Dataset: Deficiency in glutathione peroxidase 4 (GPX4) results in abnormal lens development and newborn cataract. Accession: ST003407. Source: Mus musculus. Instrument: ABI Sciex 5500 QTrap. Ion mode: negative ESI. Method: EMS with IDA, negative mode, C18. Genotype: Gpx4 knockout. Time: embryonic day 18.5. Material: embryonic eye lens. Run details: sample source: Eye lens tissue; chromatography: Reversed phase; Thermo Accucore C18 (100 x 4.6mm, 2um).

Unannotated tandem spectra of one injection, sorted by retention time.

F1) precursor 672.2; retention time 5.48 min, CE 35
BEGIN PEAKS
304.3 <3300>
312.6 <3689>
314.3 <5629>
331.2 <8544>
334.5 <4078>
343.4 <3009>
345.5 <3203>
356.3 <2912>
369.5 <3106>
374.5 <4078>
375.4 <2912>
385.3 <3396>
394.3 <3590>
449.6 <2815>
467.4 <6018>
473.5 <3300>
498.8 <3396>
509.6 <4368>
527.5 <4657>
531.5 <3106>
551.5 <2912>
571.7 <10000>
591.5 <5240>
611.6 <3203>
631.6 <3009>
632.5 <3979>
651.7 <4852>
672.4 <7378>
END PEAKS

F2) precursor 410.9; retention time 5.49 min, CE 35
BEGIN PEAKS
130.4 <2248>
182.4 <723>
198.5 <964>
226.1 <1044>
230.3 <1164>
242.1 <1164>
244.3 <1085>
246.6 <843>
256.7 <1044>
262.4 <803>
266.4 <1606>
300.5 <1245>
302.6 <1646>
304.3 <3774>
306.4 <6226>
310.6 <2450>
312.7 <2048>
322.5 <2931>
324.4 <1766>
326.4 <3613>
330.5 <8032>
342.7 <1847>
344.5 <923>
350.3 <9839>
364.8 <2210>
370.4 <8952>
390.4 <10000>
392.9 <1245>
END PEAKS

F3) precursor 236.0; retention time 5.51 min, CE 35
BEGIN PEAKS
107.2 <945>
141.2 <945>
145.5 <1338>
151.6 <3385>
155.3 <1732>
161.3 <1811>
171.4 <1023>
172.9 <1023>
175.5 <2361>
177.7 <1260>
189.4 <2283>
191.3 <4883>
195.0 <2676>
199.5 <10000>
207.3 <1023>
215.4 <2598>
217.1 <3543>
217.6 <1889>
END PEAKS

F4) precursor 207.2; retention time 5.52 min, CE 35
BEGIN PEAKS
102.3 <1864>
110.0 <364>
118.4 <864>
132.3 <637>
138.2 <1273>
142.2 <591>
158.8 <455>
162.4 <10000>
166.4 <3046>
171.5 <637>
178.2 <455>
186.3 <2864>
207.3 <3046>
END PEAKS

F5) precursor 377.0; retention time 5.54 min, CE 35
BEGIN PEAKS
178.3 <611>
212.2 <1221>
228.1 <2099>
230.4 <1069>
232.3 <1336>
240.6 <1717>
248.4 <1221>
252.6 <1221>
255.0 <1030>
256.5 <1831>
272.4 <878>
276.3 <763>
288.3 <2290>
290.2 <649>
292.3 <878>
296.4 <2251>
308.4 <1145>
312.5 <2749>
316.5 <10000>
317.3 <572>
318.2 <1908>
328.4 <611>
330.6 <1985>
332.5 <878>
336.5 <7675>
356.4 <9272>
358.3 <3589>
360.6 <1336>
END PEAKS

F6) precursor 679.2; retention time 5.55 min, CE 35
BEGIN PEAKS
298.6 <4773>
302.4 <4546>
324.4 <6364>
338.2 <4773>
366.6 <4092>
368.4 <5910>
386.3 <8185>
398.6 <6818>
412.5 <4546>
420.4 <7731>
430.5 <5910>
446.4 <5456>
450.3 <7272>
452.4 <4092>
470.5 <5456>
472.4 <6364>
490.5 <4319>
494.5 <9092>
514.5 <10000>
518.7 <5910>
538.8 <4092>
554.6 <4319>
558.7 <4319>
574.6 <4546>
578.7 <4319>
618.7 <7047>
638.7 <8409>
658.8 <7731>
END PEAKS

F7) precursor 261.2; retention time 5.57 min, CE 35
BEGIN PEAKS
154.3 <851>
155.5 <208>
156.4 <246>
196.4 <445>
200.6 <785>
213.5 <549>
214.5 <10000>
220.3 <842>
240.4 <1627>
END PEAKS

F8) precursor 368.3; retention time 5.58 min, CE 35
BEGIN PEAKS
127.8 <448>
130.3 <10000>
131.3 <299>
147.2 <426>
150.5 <1002>
159.3 <533>
171.5 <1428>
194.2 <768>
203.3 <341>
215.2 <320>
223.4 <341>
242.0 <511>
243.7 <299>
244.7 <576>
255.0 <384>
263.3 <256>
279.2 <576>
281.3 <299>
299.5 <725>
300.2 <384>
303.0 <640>
307.4 <2111>
308.1 <1578>
327.5 <1621>
339.3 <682>
347.4 <1578>
348.4 <555>
368.4 <3005>
END PEAKS

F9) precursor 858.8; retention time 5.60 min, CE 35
BEGIN PEAKS
323.2 <2727>
324.5 <4849>
351.6 <4546>
352.4 <3635>
384.5 <4849>
392.2 <3030>
416.2 <2424>
418.0 <3635>
434.4 <3635>
440.3 <3635>
470.4 <3635>
474.4 <2424>
492.3 <3635>
500.5 <6665>
502.4 <2424>
508.5 <6968>
525.4 <3030>
544.4 <4849>
588.5 <2424>
634.7 <2727>
672.6 <4243>
694.7 <2727>
718.5 <4546>
738.5 <10000>
740.6 <4243>
758.8 <3030>
777.8 <2727>
858.7 <7881>
END PEAKS

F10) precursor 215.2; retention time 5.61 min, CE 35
BEGIN PEAKS
155.4 <8802>
156.4 <10000>
156.8 <6853>
194.5 <2871>
END PEAKS

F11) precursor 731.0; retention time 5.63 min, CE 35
BEGIN PEAKS
298.3 <2747>
322.1 <2856>
336.6 <2637>
342.5 <3076>
369.4 <2417>
378.5 <3296>
408.4 <5825>
440.5 <3406>
446.4 <3845>
448.4 <4944>
482.5 <4065>
486.5 <4175>
490.3 <2747>
502.4 <4504>
506.4 <6592>
510.5 <2527>
526.4 <5605>
546.4 <7803>
566.5 <2747>
590.4 <6812>
600.7 <2637>
610.5 <4395>
630.7 <5166>
650.6 <3406>
670.6 <5933>
690.8 <2747>
710.7 <5273>
730.8 <10000>
END PEAKS

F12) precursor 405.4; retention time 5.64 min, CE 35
BEGIN PEAKS
324.3 <645>
389.6 <10000>
391.2 <726>
405.7 <2338>
END PEAKS

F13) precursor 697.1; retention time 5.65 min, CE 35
BEGIN PEAKS
312.3 <2439>
368.4 <2927>
412.5 <3496>
416.3 <3171>
426.5 <3821>
428.4 <2439>
432.2 <3252>
438.5 <2683>
446.5 <4553>
448.3 <3088>
450.6 <2439>
464.5 <5283>
470.6 <2439>
472.6 <2927>
476.3 <2439>
486.3 <2357>
492.5 <4390>
504.5 <2357>
510.5 <2439>
512.6 <3984>
530.4 <2277>
532.6 <4390>
552.6 <2847>
576.5 <4309>
596.6 <3088>
636.5 <3333>
676.6 <10000>
696.7 <6665>
END PEAKS

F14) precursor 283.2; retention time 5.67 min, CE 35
BEGIN PEAKS
108.2 <1512>
114.3 <1764>
130.2 <1428>
158.4 <1595>
178.2 <3106>
178.9 <3443>
192.2 <588>
194.4 <1260>
196.4 <2436>
198.2 <2016>
202.3 <336>
214.5 <3024>
216.4 <4956>
218.3 <2519>
220.2 <1008>
222.4 <10000>
232.3 <336>
234.6 <2689>
238.3 <1848>
242.5 <8986>
254.3 <5461>
262.3 <4956>
264.0 <420>
264.6 <1428>
283.3 <672>
END PEAKS

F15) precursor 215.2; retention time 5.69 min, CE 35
BEGIN PEAKS
154.4 <2688>
155.5 <7228>
156.4 <10000>
196.8 <840>
215.4 <2941>
END PEAKS

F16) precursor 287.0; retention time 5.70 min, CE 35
BEGIN PEAKS
116.4 <2915>
132.4 <10000>
133.0 <591>
162.4 <1512>
170.8 <517>
178.5 <738>
180.6 <554>
182.4 <1660>
198.0 <738>
202.5 <2140>
206.4 <443>
216.5 <1107>
222.3 <258>
226.4 <3506>
232.4 <7124>
240.6 <1070>
242.6 <812>
246.3 <1181>
266.4 <4575>
END PEAKS

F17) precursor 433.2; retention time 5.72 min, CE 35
BEGIN PEAKS
155.4 <755>
156.5 <650>
171.5 <7148>
172.2 <734>
208.5 <314>
213.5 <10000>
268.3 <378>
288.4 <797>
300.3 <252>
304.4 <713>
306.5 <818>
308.3 <1111>
312.4 <755>
314.3 <231>
320.4 <901>
324.5 <629>
326.4 <713>
328.3 <776>
332.5 <1132>
340.4 <650>
343.5 <482>
348.4 <566>
352.5 <985>
372.4 <1844>
386.5 <356>
389.6 <314>
392.5 <2306>
412.4 <2139>
END PEAKS

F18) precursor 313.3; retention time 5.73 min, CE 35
BEGIN PEAKS
140.2 <284>
144.4 <1347>
154.5 <7304>
156.2 <213>
188.3 <3617>
204.3 <993>
206.5 <2412>
208.1 <213>
220.4 <1276>
228.2 <709>
244.1 <213>
252.2 <3403>
264.4 <922>
272.2 <3403>
278.6 <10000>
292.4 <2978>
294.6 <1914>
313.4 <1773>
END PEAKS

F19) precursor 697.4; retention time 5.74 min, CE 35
BEGIN PEAKS
306.5 <2354>
326.8 <2354>
338.5 <3137>
340.4 <2354>
352.8 <2354>
364.6 <2744>
376.5 <3137>
398.5 <3137>
400.6 <5488>
412.4 <3333>
423.4 <2549>
424.4 <2942>
426.3 <3137>
448.4 <3530>
452.5 <3530>
466.0 <3530>
472.5 <3726>
489.8 <5293>
494.0 <10000>
505.9 <2744>
512.5 <6079>
516.4 <3137>
576.6 <4707>
578.6 <2354>
616.7 <5488>
651.0 <3921>
677.5 <3530>
697.6 <6079>
END PEAKS

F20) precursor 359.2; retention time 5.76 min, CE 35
BEGIN PEAKS
158.4 <635>
166.5 <457>
186.4 <863>
204.5 <863>
206.4 <1116>
210.2 <787>
226.3 <1396>
232.4 <914>
234.3 <660>
246.2 <914>
254.3 <6449>
270.2 <1396>
272.3 <457>
274.2 <1700>
278.4 <1446>
290.2 <761>
292.4 <457>
294.3 <1041>
298.3 <4874>
299.1 <711>
312.3 <1574>
314.4 <1498>
316.4 <1066>
318.4 <8223>
321.4 <914>
330.4 <1142>
338.4 <10000>
340.5 <914>
END PEAKS

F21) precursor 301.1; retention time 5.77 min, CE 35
BEGIN PEAKS
156.1 <909>
172.2 <2500>
176.4 <2273>
180.2 <2386>
196.6 <6814>
198.4 <8293>
214.7 <6931>
216.4 <7047>
232.3 <6249>
234.1 <682>
238.7 <3295>
240.2 <1477>
240.6 <5565>
260.4 <3634>
280.4 <4091>
282.1 <1023>
282.8 <10000>
END PEAKS

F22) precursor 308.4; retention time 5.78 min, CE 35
BEGIN PEAKS
140.0 <226>
151.9 <105>
154.1 <135>
156.3 <301>
158.2 <150>
176.2 <135>
192.3 <150>
195.2 <105>
199.8 <496>
202.8 <180>
204.4 <5063>
207.2 <150>
216.4 <240>
220.3 <346>
224.3 <1323>
225.2 <120>
228.4 <466>
240.1 <165>
240.6 <572>
242.6 <165>
244.4 <256>
248.4 <872>
249.6 <180>
263.4 <210>
264.3 <526>
268.0 <180>
288.4 <1625>
308.4 <10000>
END PEAKS

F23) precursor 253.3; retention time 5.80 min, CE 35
BEGIN PEAKS
144.3 <2360>
148.3 <2770>
152.2 <718>
155.2 <257>
162.5 <1487>
164.5 <2923>
166.2 <2103>
168.4 <2206>
169.0 <462>
170.4 <1283>
172.5 <1334>
188.2 <1846>
189.1 <974>
190.5 <1231>
192.4 <2308>
204.4 <5177>
206.6 <2923>
208.0 <1539>
208.9 <2462>
212.5 <3078>
224.3 <2820>
232.4 <10000>
END PEAKS

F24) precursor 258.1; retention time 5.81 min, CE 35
BEGIN PEAKS
103.2 <1427>
154.1 <1250>
154.7 <714>
155.3 <1964>
155.6 <2141>
169.4 <2500>
197.4 <10000>
198.5 <1964>
209.3 <2320>
211.3 <9278>
212.0 <2141>
214.4 <3392>
217.2 <3214>
237.3 <1964>
END PEAKS

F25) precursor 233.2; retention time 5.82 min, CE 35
BEGIN PEAKS
116.1 <575>
130.2 <575>
164.4 <1553>
168.4 <805>
172.3 <633>
186.6 <1610>
188.4 <805>
192.4 <978>
196.3 <1265>
204.1 <1667>
212.4 <2299>
214.3 <10000>
END PEAKS

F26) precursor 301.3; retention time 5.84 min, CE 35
BEGIN PEAKS
170.4 <970>
171.0 <235>
176.4 <970>
196.5 <2793>
198.1 <323>
198.6 <1441>
216.4 <1352>
232.2 <823>
240.4 <1470>
252.2 <588>
254.9 <588>
260.4 <3118>
280.2 <3086>
282.6 <10000>
284.0 <764>
END PEAKS

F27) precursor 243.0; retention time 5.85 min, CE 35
BEGIN PEAKS
110.3 <1021>
116.4 <948>
128.4 <2188>
129.8 <1533>
136.2 <1021>
138.1 <2845>
154.4 <2772>
158.2 <1678>
170.4 <1604>
174.3 <3138>
178.9 <729>
181.6 <2627>
182.3 <2188>
194.1 <1896>
196.5 <1094>
198.6 <2554>
200.8 <2845>
202.3 <3209>
210.2 <438>
214.3 <2334>
222.6 <10000>
224.3 <2479>
END PEAKS

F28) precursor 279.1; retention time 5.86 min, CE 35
BEGIN PEAKS
112.5 <1025>
130.1 <1410>
142.5 <897>
144.0 <577>
146.5 <1538>
152.5 <577>
174.1 <1025>
192.5 <513>
193.1 <961>
198.3 <4422>
202.4 <1025>
210.3 <1346>
214.3 <2307>
218.4 <3076>
230.3 <2755>
232.3 <10000>
234.4 <577>
238.3 <6153>
250.3 <513>
258.3 <6217>
260.0 <513>
260.7 <256>
END PEAKS

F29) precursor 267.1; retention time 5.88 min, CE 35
BEGIN PEAKS
110.3 <1135>
115.9 <426>
122.4 <3050>
130.3 <1419>
140.5 <851>
162.2 <4112>
176.4 <709>
178.2 <1702>
182.3 <3193>
185.2 <638>
198.4 <851>
202.5 <1064>
206.3 <2200>
216.3 <709>
222.5 <1276>
224.7 <851>
226.4 <10000>
238.0 <709>
239.0 <426>
246.4 <7586>
END PEAKS

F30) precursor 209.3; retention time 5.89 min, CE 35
BEGIN PEAKS
104.3 <1158>
120.3 <2999>
124.3 <2210>
138.5 <263>
140.1 <684>
142.3 <737>
144.4 <10000>
160.3 <2946>
164.6 <684>
168.3 <1473>
172.5 <2368>
173.1 <263>
180.6 <3105>
181.1 <842>
188.3 <3524>
189.1 <737>
193.3 <526>
END PEAKS
